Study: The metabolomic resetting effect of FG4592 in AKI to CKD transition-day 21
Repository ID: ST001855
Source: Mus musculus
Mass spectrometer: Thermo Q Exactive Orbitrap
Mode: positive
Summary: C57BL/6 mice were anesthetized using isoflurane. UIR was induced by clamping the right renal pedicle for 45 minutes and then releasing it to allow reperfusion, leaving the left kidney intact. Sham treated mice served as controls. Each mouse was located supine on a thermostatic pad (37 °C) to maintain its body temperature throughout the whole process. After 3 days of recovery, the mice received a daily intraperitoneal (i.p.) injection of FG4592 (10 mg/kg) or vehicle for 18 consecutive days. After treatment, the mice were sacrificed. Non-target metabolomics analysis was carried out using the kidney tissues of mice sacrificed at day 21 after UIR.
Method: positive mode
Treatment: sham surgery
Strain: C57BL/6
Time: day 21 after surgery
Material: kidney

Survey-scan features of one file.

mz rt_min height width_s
119.1 1.52 2.7e8 5
148.1 1.52 1.9e8 3
162.1 1.52 2.8e7 6
148.1 1.52 2.3e7 3
489.1 1.52 1.6e7 6
257.1 1.52 1.0e7 3
118.1 1.54 4.0e9 5
144.1 1.54 7.2e8 6
235.2 1.54 2.5e8 4
261.2 1.54 4.5e7 5
352.2 1.54 1.4e7 5
118.1 1.56 1.9e9 4
160.1 1.56 1.5e7 7
113.0 1.56 7.5e6 11
144.1 1.58 1.2e8 5
148.1 1.58 2.6e7 6
132.1 1.58 2.0e7 5
113.0 1.58 9.0e6 4
99.0 1.58 7.8e6 7
114.1 1.58 6.0e6 4
116.1 1.61 4.7e7 5
146.1 1.61 4.1e7 4
179.0 1.61 3.4e7 4
280.1 1.61 1.8e7 6
149.0 1.61 1.8e7 11
138.1 1.61 1.2e7 4
133.1 1.61 7.4e6 4
132.1 1.63 1.7e9 4
427.1 1.63 5.3e7 5
214.1 1.63 2.7e7 5
204.1 1.63 1.0e7 5
449.1 1.63 5.8e6 5
162.1 1.65 3.9e7 5
143.1 1.65 3.2e7 6
162.1 1.65 1.5e7 4
120.1 1.65 1.1e7 6
146.1 1.65 1.1e7 6
174.1 1.65 6.9e6 4
116.1 1.67 1.3e8 4
192.1 1.67 2.1e7 4
